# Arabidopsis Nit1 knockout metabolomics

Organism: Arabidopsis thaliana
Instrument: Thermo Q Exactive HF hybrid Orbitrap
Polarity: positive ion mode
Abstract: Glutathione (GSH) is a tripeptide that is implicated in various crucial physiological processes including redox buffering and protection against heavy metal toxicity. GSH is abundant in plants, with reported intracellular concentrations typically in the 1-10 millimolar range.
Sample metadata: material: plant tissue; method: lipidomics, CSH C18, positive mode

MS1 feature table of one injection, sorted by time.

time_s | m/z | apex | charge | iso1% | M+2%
327 | 774.5354 | 6.0e5 | 1 | 33 | -
327 | 760.2221 | 4.8e5 | - | - | -
327 | 311.2584 | 5.3e6 | 1 | 17 | 6
327 | 577.5201 | 2.6e6 | 1 | 36 | -
327 | 814.6422 | 1.5e6 | 1 | 59 | -
327 | 304.2087 | 6.0e5 | - | - | -
327 | 193.1449 | 1.6e6 | - | - | -
327 | 193.1506 | 9.5e5 | - | - | -
327 | 263.2373 | 8.1e5 | - | - | -
327 | 193.3958 | 6.8e5 | - | - | -
327 | 508.5457 | 6.5e5 | - | - | -
327 | 582.5455 | 6.3e5 | - | - | -
328 | 756.5539 | 1.8e6 | 1 | 56 | -
328 | 793.5234 | 9.9e5 | 1 | 54 | -
328 | 755.5666 | 9.3e5 | - | - | -
328 | 610.5416 | 8.6e5 | - | - | -
328 | 163.1331 | 2.1e6 | - | - | -
329 | 512.4832 | 1.7e6 | 1 | 37 | -
329 | 214.1003 | 9.6e5 | - | - | -
329 | 808.5841 | 1.7e6 | - | - | -
330 | 557.5344 | 1.5e6 | 1 | 21 | -
330 | 814.6041 | 4.8e5 | 1 | 38 | -
331 | 209.0811 | 6.5e5 | - | - | -
331 | 854.5909 | 5.4e5 | 1 | 65 | -
331 | 214.1018 | 9.8e5 | - | - | -
332 | 556.5308 | 4.6e6 | - | - | -
332 | 885.5542 | 3.8e6 | 1 | 63 | 21
332 | 929.5048 | 2.6e6 | - | - | -
332 | 619.5302 | 2.3e6 | 1 | 46 | -
332 | 906.5160 | 1.8e6 | - | - | -
332 | 601.5192 | 1.7e6 | 1 | 39 | -
332 | 594.5103 | 1.7e6 | 1 | 33 | -
332 | 826.6408 | 1.6e6 | 1 | 52 | -
332 | 692.5232 | 1.4e6 | 1 | 40 | -
332 | 226.8766 | 1.3e6 | 2 | 38 | -
332 | 227.1272 | 9.2e5 | - | - | -
332 | 629.2257 | 8.8e5 | 1 | 63 | -
332 | 226.8838 | 8.4e5 | 2 | 32 | -
332 | 478.3899 | 7.8e5 | - | - | -
332 | 227.1343 | 6.8e5 | - | - | -
332 | 994.6294 | 6.1e5 | 1 | 56 | 32
332 | 868.6877 | 5.7e5 | 1 | 56 | -
332 | 825.6208 | 5.1e5 | - | - | -
332 | 800.6563 | 5.0e5 | 1 | 73 | -
332 | 171.1494 | 4.9e5 | - | - | -
332 | 583.4153 | 4.9e5 | 1 | 39 | -
332 | 930.5072 | 2.5e6 | 1 | 57 | 16
332 | 436.3425 | 7.7e5 | - | - | -
333 | 658.5414 | 5.3e5 | 1 | 58 | -
333 | 740.5474 | 4.5e6 | 1 | 54 | 13
333 | 552.4331 | 2.6e6 | 1 | 51 | 13
333 | 840.6566 | 1.0e6 | 1 | 63 | -
333 | 123.6391 | 6.9e5 | - | - | -
333 | 810.6253 | 6.5e5 | - | - | -
333 | 563.4677 | 5.3e5 | - | - | -
333 | 772.7180 | 5.1e5 | 1 | 65 | -
333 | 905.5803 | 5.1e6 | 1 | 63 | 18
334 | 876.5713 | 5.3e5 | - | - | -
334 | 304.2091 | 4.8e5 | - | - | -
335 | 797.5920 | 2.7e6 | 2 | 93 | -
335 | 824.5561 | 5.7e5 | - | - | -
335 | 214.0999 | 1.0e6 | - | - | -
335 | 1190.8913 | 6.8e5 | 2 | 77 | -
336 | 816.5758 | 5.0e6 | 1 | 59 | 16
336 | 196.6527 | 4.4e6 | 2 | 12 | -
336 | 196.8975 | 3.3e6 | - | - | -
336 | 196.9034 | 2.1e6 | - | - | -
336 | 809.0849 | 1.7e6 | 1 | 26 | -
336 | 184.0736 | 1.0e6 | - | - | -
337 | 341.3055 | 5.5e5 | - | - | -
337 | 902.6489 | 1.9e6 | 1 | 57 | 21
337 | 680.5992 | 6.2e5 | - | - | -
338 | 740.5206 | 1.5e6 | 1 | 42 | -
338 | 835.2226 | 5.4e5 | - | - | -
338 | 834.5997 | 1.2e6 | 1 | 58 | -
338 | 998.2905 | 7.5e5 | 1 | 88 | 109
338 | 834.2207 | 6.3e5 | - | - | -
338 | 829.5815 | 5.9e5 | - | - | -
338 | 838.5580 | 5.6e5 | 1 | 49 | -
338 | 836.2194 | 4.9e5 | - | - | -
339 | 436.3426 | 9.0e5 | - | - | -
339 | 281.1654 | 7.4e5 | - | - | -
339 | 302.1448 | 6.2e5 | - | - | -
339 | 765.5499 | 5.4e5 | - | - | -
339 | 610.1849 | 1.1e6 | 1 | 60 | 40
339 | 828.6885 | 4.9e5 | - | - | -
340 | 800.6562 | 3.7e6 | 1 | 63 | 15
340 | 611.5562 | 2.4e6 | 1 | 42 | 13
340 | 629.5669 | 1.9e6 | 1 | 50 | 14
340 | 414.3735 | 1.4e6 | 1 | 34 | -
340 | 664.6039 | 1.2e6 | 1 | 49 | -
340 | 669.5593 | 1.1e6 | 1 | 51 | 12
340 | 805.6121 | 9.4e5 | 1 | 72 | 19
340 | 619.5303 | 9.0e5 | - | - | -
340 | 692.6366 | 6.8e5 | 1 | 53 | -
340 | 819.5393 | 5.2e5 | - | - | -
341 | 325.2209 | 7.0e5 | - | - | -
341 | 214.1018 | 1.3e6 | - | - | -
341 | 214.0743 | 6.8e5 | - | - | -
342 | 929.6180 | 8.7e5 | 1 | 48 | 19
